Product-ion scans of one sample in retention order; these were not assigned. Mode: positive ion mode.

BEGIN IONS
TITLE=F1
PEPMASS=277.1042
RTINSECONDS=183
105.027 16
151.068 16
189.134 26
222.160 22
241.142 17
259.134 19
260.129 21
269.159 17
275.118 19
277.104 999
END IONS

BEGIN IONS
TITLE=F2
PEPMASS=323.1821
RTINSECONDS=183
107.083 50
159.075 80
186.063 53
207.064 69
210.048 53
225.090 62
289.121 77
321.165 323
321.202 91
323.182 999
END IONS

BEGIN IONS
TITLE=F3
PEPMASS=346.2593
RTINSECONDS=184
105.030 147
109.058 150
155.105 222
164.079 225
173.116 222
211.129 118
232.152 112
249.049 112
293.217 110
346.262 999
END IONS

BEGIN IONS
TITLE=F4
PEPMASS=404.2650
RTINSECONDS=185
114.057 80
118.046 999
121.096 83
177.005 80
211.134 85
218.142 78
239.114 109
290.162 111
293.205 87
404.265 758
END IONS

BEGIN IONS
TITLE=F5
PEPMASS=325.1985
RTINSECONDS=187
123.110 27
125.093 34
174.053 23
187.084 23
221.113 28
275.141 34
289.178 28
305.177 26
323.181 219
325.200 999
END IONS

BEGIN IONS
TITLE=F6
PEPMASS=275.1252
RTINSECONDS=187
109.096 60
111.116 64
177.128 70
206.111 62
223.055 78
237.107 58
257.175 82
260.172 60
260.197 60
275.126 999
END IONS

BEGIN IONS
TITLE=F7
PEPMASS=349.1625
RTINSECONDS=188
107.037 126
125.095 214
169.127 130
204.183 147
208.109 158
266.120 158
305.216 123
321.099 126
347.180 165
349.164 999
END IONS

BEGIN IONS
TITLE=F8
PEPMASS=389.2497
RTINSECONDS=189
80.048 34
119.047 36
203.166 41
282.349 38
294.151 36
340.991 48
345.133 36
387.143 70
387.240 55
389.249 999
END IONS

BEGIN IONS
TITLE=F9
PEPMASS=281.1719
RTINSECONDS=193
126.122 77
151.079 82
165.063 79
191.075 75
207.139 72
217.170 77
227.081 70
229.081 70
259.199 91
281.172 999
END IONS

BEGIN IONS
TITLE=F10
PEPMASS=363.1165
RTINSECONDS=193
225.097 452
232.069 410
250.088 505
259.136 631
270.104 410
345.140 399
359.041 399
361.161 505
361.202 494
363.120 999
END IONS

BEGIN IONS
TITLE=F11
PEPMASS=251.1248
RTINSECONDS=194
123.113 98
135.121 104
145.101 95
192.069 119
205.155 98
208.055 92
214.168 136
223.080 136
249.193 136
251.123 999
END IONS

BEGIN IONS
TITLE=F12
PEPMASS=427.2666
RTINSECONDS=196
109.097 30
197.130 37
213.090 39
214.164 36
249.143 32
369.231 30
391.212 34
425.209 88
425.252 143
427.268 999
END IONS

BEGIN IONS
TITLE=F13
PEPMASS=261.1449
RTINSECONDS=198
175.070 62
179.106 92
186.052 57
213.052 77
216.073 75
218.101 66
225.147 59
226.965 62
230.125 70
261.144 999
END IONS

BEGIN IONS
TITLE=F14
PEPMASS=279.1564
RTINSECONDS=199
99.053 50
146.095 58
200.137 50
214.003 58
231.054 88
254.014 50
261.184 108
277.139 140
277.348 63
279.158 999
END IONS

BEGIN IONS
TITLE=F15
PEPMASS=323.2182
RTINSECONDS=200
121.094 69
193.098 58
197.009 74
223.172 63
276.122 69
277.263 60
306.202 61
321.168 112
321.203 58
323.220 999
END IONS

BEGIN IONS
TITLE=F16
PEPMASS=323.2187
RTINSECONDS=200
151.073 83
175.082 121
234.182 81
257.075 88
281.115 162
282.120 93
303.155 93
305.181 109
321.199 83
323.219 999
END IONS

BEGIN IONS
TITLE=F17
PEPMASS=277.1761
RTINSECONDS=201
95.082 110
99.980 70
125.054 53
166.067 59
173.122 67
259.125 57
260.144 82
262.087 57
275.133 59
277.176 999
END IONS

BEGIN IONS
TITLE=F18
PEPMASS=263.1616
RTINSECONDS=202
95.080 62
117.045 46
145.026 36
164.966 34
175.124 65
181.117 39
207.101 45
222.101 46
261.108 713
263.161 999
END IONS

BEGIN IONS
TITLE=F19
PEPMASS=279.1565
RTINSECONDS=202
84.084 79
107.079 81
125.093 104
135.112 100
189.164 83
261.142 88
262.144 104
277.180 83
277.216 345
279.157 999
END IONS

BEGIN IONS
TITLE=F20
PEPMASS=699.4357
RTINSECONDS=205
247.085 78
351.183 110
353.230 157
367.209 329
369.192 999
370.201 280
370.235 69
387.208 465
388.212 163
699.436 675
END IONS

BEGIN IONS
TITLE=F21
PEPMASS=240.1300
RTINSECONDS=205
105.029 270
117.087 130
163.073 999
164.076 98
END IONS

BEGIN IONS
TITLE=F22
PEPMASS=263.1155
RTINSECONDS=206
121.103 31
132.077 20
134.997 30
136.046 23
137.098 29
143.073 22
165.067 34
199.080 25
261.108 999
263.116 283
END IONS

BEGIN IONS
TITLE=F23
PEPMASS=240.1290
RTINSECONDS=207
105.029 285
117.087 139
123.040 25
163.073 999
164.075 80
223.169 25
END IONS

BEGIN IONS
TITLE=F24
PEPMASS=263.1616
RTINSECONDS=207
123.114 38
163.107 73
171.029 38
194.967 39
199.106 46
217.058 38
241.071 39
246.119 42
261.111 698
263.161 999
END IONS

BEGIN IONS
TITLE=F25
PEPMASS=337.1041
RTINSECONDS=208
227.080 10
281.117 112
282.119 15
293.174 10
297.140 13
317.245 14
321.152 11
335.189 14
335.224 26
337.105 999
END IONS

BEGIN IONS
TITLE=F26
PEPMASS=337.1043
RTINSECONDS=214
135.114 9
183.104 7
191.882 7
195.028 7
278.159 7
317.213 13
334.285 6
335.180 32
335.220 100
337.104 999
END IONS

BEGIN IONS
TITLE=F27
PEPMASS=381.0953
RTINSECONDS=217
123.034 47
128.120 47
133.094 78
233.075 227
240.152 58
326.103 41
357.684 45
363.209 39
379.221 48
381.095 999
END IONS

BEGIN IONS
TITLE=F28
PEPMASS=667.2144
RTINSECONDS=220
333.205 39
334.203 33
337.104 611
338.107 79
339.105 27
353.100 999
353.230 49
354.103 327
355.109 61
665.439 30
END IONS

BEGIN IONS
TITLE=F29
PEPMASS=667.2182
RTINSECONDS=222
333.198 122
337.103 999
338.106 249
351.197 166
353.099 787
353.236 108
354.103 345
609.250 244
665.407 166
665.444 193
END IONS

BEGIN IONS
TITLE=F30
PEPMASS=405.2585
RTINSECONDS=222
169.011 77
190.122 99
221.128 89
235.139 87
329.219 94
387.264 89
403.181 106
403.242 200
403.284 205
405.261 999
END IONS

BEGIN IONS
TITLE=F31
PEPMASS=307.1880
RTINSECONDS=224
163.066 101
233.158 86
247.132 86
249.145 82
261.179 86
289.182 288
291.194 229
292.195 105
305.167 168
307.190 999
END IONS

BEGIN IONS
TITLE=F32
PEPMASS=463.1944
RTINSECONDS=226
104.103 47
181.074 47
248.046 47
263.124 60
279.237 52
347.113 57
461.166 62
461.225 65
461.291 101
463.195 999
END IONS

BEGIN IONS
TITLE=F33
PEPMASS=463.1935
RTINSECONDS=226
83.041 24
123.114 23
128.114 24
259.159 23
347.121 60
347.152 28
443.279 36
461.210 55
461.284 108
463.195 999
END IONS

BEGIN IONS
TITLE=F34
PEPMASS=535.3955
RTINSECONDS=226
242.122 56
277.221 43
359.227 43
466.298 43
474.197 43
532.362 83
533.253 111
533.287 77
533.376 281
535.395 999
END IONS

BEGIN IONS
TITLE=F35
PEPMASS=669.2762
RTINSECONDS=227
337.108 69
353.098 44
371.210 45
549.228 78
609.246 151
610.250 103
666.299 50
667.335 48
667.408 70
669.275 999
END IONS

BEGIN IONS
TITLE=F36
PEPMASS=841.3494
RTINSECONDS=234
221.130 90
246.152 60
287.049 58
516.302 72
525.216 86
661.280 60
721.311 119
781.333 257
782.323 185
841.346 999
END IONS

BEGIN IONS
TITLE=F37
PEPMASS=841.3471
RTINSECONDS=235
446.173 21
481.218 23
535.315 31
661.277 51
721.312 79
722.313 47
781.331 223
782.322 90
783.335 33
841.347 999
END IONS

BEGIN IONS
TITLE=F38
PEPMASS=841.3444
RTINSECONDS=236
309.190 14
339.200 13
541.239 14
661.285 16
721.310 48
781.324 183
782.321 58
783.345 26
839.529 18
841.347 999
END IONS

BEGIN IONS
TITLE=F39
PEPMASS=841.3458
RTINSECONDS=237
279.175 33
339.196 24
541.242 21
721.301 84
722.310 41
781.324 245
781.378 29
782.325 64
783.338 26
841.343 999
END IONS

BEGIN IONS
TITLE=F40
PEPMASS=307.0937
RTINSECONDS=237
91.050 67
138.050 63
161.131 63
167.087 61
212.115 109
255.123 69
273.183 79
291.197 97
305.202 95
307.093 999
END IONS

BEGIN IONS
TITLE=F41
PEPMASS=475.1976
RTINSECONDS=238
133.083 203
133.102 248
149.057 999
163.075 366
193.083 715
194.088 223
341.101 215
456.355 231
473.256 528
473.317 430
END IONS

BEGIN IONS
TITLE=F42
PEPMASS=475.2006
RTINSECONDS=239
149.058 747
163.074 741
193.091 267
459.320 379
473.208 338
473.249 701
473.297 656
473.329 585
473.356 399
475.206 999
END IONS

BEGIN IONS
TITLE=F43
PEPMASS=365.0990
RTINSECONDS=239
93.064 563
180.990 745
211.093 727
224.087 581
237.063 927
299.168 872
320.716 600
345.260 581
361.016 545
363.212 999
END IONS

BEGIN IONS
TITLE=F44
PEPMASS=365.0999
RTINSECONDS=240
142.097 57
180.989 130
198.999 79
211.099 67
237.048 112
257.123 52
293.115 53
310.221 53
363.207 57
365.101 999
END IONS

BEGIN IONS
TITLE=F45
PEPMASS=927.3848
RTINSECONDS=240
425.230 22
437.195 26
509.207 28
747.335 35
748.317 24
807.335 54
808.350 25
867.366 145
868.366 64
927.383 999
END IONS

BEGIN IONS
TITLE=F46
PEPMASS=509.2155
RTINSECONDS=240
127.127 121
265.105 105
293.207 105
408.248 131
439.359 218
467.002 100
506.347 202
507.257 197
507.306 289
509.214 999
END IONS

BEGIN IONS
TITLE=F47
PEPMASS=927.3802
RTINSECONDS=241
316.281 22
425.237 27
437.190 85
513.328 21
807.339 68
808.346 28
867.364 164
868.363 70
869.350 38
927.381 999
END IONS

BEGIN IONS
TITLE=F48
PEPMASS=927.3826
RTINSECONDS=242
437.190 31
507.240 21
627.260 19
747.329 30
807.340 44
808.335 18
867.362 157
868.364 60
869.370 31
927.381 999
END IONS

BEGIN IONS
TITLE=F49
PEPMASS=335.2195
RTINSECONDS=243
333.206 23
335.219 999
END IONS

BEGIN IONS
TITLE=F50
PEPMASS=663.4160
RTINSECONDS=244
335.220 483
337.105 163
351.206 400
353.200 273
353.225 216
369.194 870
370.203 242
371.211 369
387.204 216
663.411 999
END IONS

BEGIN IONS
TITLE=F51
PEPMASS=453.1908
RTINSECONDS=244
264.213 55
349.217 53
369.128 51
369.193 50
387.255 59
419.282 67
437.285 53
437.323 70
451.267 126
453.189 999
END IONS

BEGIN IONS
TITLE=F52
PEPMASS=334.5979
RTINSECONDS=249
105.029 280
149.057 999
150.060 370
160.989 114
179.000 97
197.010 77
215.020 43
267.052 71
273.080 45
285.063 72
END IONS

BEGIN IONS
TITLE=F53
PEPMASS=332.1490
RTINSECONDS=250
105.029 45
149.057 999
150.060 117
END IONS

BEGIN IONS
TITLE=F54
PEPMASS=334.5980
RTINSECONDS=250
105.029 280
149.057 999
150.061 306
160.989 42
178.999 62
197.011 61
215.022 56
267.053 66
273.080 47
285.069 53
END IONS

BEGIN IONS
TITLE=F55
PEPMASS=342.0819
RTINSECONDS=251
105.029 835
149.056 999
150.059 81
163.073 150
238.999 160
265.016 134
283.026 801
284.030 167
340.109 112
342.084 137
END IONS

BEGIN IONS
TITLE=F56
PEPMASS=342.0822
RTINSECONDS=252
105.028 941
149.056 999
150.062 135
163.073 248
238.999 160
265.013 205
283.025 740
285.029 107
340.110 150
342.077 120
END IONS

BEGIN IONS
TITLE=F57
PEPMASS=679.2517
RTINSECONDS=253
337.105 676
338.107 181
351.146 31
363.215 38
365.135 999
365.232 59
366.139 276
367.155 40
367.249 38
677.438 61
END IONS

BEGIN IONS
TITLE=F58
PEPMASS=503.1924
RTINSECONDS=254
105.030 56
149.056 999
150.062 245
193.083 242
194.083 38
293.103 134
294.101 40
337.129 87
501.282 59
501.332 91
END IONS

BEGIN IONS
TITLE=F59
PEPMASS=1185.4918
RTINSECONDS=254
443.250 13
719.506 10
1005.410 13
1065.452 17
1066.430 12
1125.465 50
1126.473 36
1127.445 10
1156.563 16
1185.493 999
END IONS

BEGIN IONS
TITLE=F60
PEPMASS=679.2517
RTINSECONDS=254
337.105 662
337.238 74
338.108 137
339.246 58
365.136 999
365.231 165
366.138 214
367.144 58
367.207 88
367.242 52
END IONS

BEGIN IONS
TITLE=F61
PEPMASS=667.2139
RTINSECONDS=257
335.217 42
337.105 999
337.232 93
338.107 279
339.110 102
339.247 64
353.099 172
355.214 41
373.234 74
665.424 55
END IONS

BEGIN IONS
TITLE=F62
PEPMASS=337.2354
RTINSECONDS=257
335.216 128
337.236 999
END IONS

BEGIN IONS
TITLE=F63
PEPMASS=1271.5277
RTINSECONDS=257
1091.475 22
1092.455 18
1151.487 32
1152.475 33
1211.507 106
1212.513 36
1213.511 15
1267.584 15
1268.561 22
1271.527 999
END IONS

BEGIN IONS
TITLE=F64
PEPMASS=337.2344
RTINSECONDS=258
335.221 135
337.234 999
END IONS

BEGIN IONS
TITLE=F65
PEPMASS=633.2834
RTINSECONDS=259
163.036 58
265.147 63
293.149 91
307.132 999
308.139 311
313.139 80
323.139 61
341.134 119
631.349 72
633.284 76
END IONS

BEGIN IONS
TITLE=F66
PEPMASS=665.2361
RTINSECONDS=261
334.210 32
335.227 27
337.105 706
338.108 165
351.120 999
352.126 280
353.119 49
641.376 27
663.407 29
663.445 28
END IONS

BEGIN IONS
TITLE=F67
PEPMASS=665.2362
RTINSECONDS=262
335.216 73
337.103 823
338.109 150
351.119 999
352.120 123
353.129 78
391.253 41
662.396 40
663.394 60
663.430 96
END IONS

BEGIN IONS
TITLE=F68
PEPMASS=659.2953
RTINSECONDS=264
267.795 56
317.197 59
325.157 71
337.105 261
338.109 99
345.179 999
346.181 142
347.194 58
365.139 123
657.369 63
END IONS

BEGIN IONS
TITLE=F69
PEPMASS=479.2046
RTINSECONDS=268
99.043 33
133.083 42
213.124 32
233.077 32
279.838 43
401.245 43
431.350 32
477.283 81
477.319 63
479.205 999
END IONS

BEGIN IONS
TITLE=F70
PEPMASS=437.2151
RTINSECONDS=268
191.143 62
192.180 60
201.153 66
219.071 60
271.208 58
325.088 62
336.165 62
353.202 64
374.164 58
437.217 999
END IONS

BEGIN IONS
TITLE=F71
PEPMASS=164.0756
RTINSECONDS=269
105.029 999
106.034 79
135.038 28
164.076 354
END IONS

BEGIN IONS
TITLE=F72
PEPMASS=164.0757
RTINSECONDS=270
77.036 24
105.029 999
106.032 177
164.075 566
END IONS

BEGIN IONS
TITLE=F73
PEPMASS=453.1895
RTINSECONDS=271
155.067 41
163.133 53
189.117 37
219.093 36
279.231 36
343.065 40
450.267 36
451.265 50
451.306 57
453.190 999
END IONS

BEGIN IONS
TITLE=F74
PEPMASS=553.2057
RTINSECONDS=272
89.055 21
106.045 40
333.093 29
388.308 146
389.306 37
431.169 38
550.335 24
551.321 98
551.659 71
553.205 999
END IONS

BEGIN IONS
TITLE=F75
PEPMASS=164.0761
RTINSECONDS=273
105.029 999
106.032 125
164.076 306
END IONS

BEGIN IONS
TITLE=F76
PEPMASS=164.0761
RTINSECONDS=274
105.029 999
106.031 109
164.076 330
END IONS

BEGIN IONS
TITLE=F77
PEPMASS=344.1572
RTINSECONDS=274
105.029 141
163.073 999
164.076 101
END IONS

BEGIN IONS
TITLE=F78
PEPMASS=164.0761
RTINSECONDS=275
105.029 999
106.032 129
164.076 323
END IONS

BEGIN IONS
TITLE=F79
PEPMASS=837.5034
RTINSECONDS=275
89.055 42
133.082 78
177.110 48
221.137 16
291.231 26
826.506 16
834.496 33
835.020 157
835.520 204
837.500 999
END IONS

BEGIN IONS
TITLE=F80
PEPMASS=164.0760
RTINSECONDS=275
105.029 999
106.031 106
164.076 401
END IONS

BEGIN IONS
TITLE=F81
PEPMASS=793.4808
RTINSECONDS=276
89.054 31
133.083 91
166.087 26
177.109 67
221.138 49
291.234 47
790.465 34
790.996 202
791.496 171
793.472 999
END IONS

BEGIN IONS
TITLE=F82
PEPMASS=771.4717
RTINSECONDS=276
89.054 56
133.083 131
177.110 101
199.126 32
221.139 40
291.231 41
768.456 49
768.983 190
769.483 175
771.461 999
END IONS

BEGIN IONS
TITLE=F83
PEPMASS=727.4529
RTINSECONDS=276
89.054 243
133.083 608
177.110 514
199.125 230
221.136 345
243.150 280
291.231 218
724.425 228
724.953 999
725.456 751
END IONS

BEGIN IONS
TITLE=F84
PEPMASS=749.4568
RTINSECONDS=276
89.054 49
133.082 78
177.110 66
199.125 28
247.204 28
291.229 41
746.440 62
746.968 171
747.469 137
749.448 999
END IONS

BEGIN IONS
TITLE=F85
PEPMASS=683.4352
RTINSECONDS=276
89.054 636
133.082 999
177.110 790
199.123 405
221.137 432
243.151 339
291.231 399
680.396 347
680.927 666
681.430 646
END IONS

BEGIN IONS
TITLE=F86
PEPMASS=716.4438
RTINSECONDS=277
89.054 603
133.083 999
144.073 329
166.087 369
177.111 663
210.115 328
254.141 422
291.232 428
713.408 475
713.911 336
END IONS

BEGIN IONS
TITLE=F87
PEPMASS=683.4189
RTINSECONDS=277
89.054 46
133.082 94
177.110 74
199.124 33
221.138 46
291.231 36
680.400 32
680.927 120
681.432 95
683.409 999
END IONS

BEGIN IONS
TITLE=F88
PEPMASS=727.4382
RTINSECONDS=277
89.054 38
133.082 58
177.109 50
221.138 24
291.233 38
716.446 20
724.426 28
724.956 153
725.458 141
727.434 999
END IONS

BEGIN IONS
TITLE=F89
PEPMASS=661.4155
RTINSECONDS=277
89.054 446
133.083 703
177.111 719
221.137 388
247.205 256
291.231 334
365.135 999
658.382 351
658.915 933
659.420 833
END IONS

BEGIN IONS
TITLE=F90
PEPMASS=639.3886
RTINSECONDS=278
89.054 35
133.081 83
155.096 29
177.109 60
291.230 27
628.389 26
636.372 35
636.900 98
637.404 71
639.383 999
END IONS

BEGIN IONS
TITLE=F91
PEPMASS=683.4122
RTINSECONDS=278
89.054 26
133.082 63
177.110 56
221.140 32
243.149 26
291.232 36
680.401 32
680.930 148
681.431 104
683.408 999
END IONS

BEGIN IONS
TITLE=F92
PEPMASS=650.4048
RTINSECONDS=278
89.053 445
133.082 999
177.110 475
188.100 286
210.116 355
291.231 386
337.104 411
647.375 282
647.429 325
647.872 354
END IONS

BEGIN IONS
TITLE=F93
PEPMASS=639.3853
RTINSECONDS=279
89.055 48
133.082 69
177.111 61
221.137 49
291.230 33
628.894 26
636.371 42
636.900 97
637.402 86
639.382 999
END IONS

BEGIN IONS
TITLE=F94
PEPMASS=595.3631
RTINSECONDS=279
89.054 48
133.082 85
155.096 40
177.111 56
199.123 34
221.138 46
592.347 42
592.873 66
593.376 43
595.356 999
END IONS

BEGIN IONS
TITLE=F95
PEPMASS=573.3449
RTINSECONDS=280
89.054 38
133.083 74
166.088 22
177.111 65
221.136 23
291.233 38
570.336 33
570.860 39
571.370 55
573.343 999
END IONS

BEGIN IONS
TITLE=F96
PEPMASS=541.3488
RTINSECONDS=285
85.094 26
89.055 84
113.128 24
133.083 126
177.111 64
371.228 34
538.339 55
539.368 29
539.416 88
541.345 999
END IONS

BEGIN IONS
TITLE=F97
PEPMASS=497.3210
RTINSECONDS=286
85.095 25
89.054 93
133.082 129
177.110 62
221.138 24
327.201 40
486.329 30
494.310 24
495.387 59
497.320 999
END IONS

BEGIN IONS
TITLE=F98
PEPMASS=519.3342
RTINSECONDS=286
517.372 999
519.333 425
END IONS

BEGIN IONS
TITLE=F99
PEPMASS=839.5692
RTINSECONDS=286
818.591 6
835.618 21
836.617 8
837.545 9
837.609 6
839.569 999
END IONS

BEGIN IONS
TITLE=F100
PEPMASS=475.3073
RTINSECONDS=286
133.082 29
473.345 999
475.306 376
END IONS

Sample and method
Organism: Homo sapiens
Acquired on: maXis
Clinical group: healthy
Material: skin
Data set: DrugMetabolism
Keywords: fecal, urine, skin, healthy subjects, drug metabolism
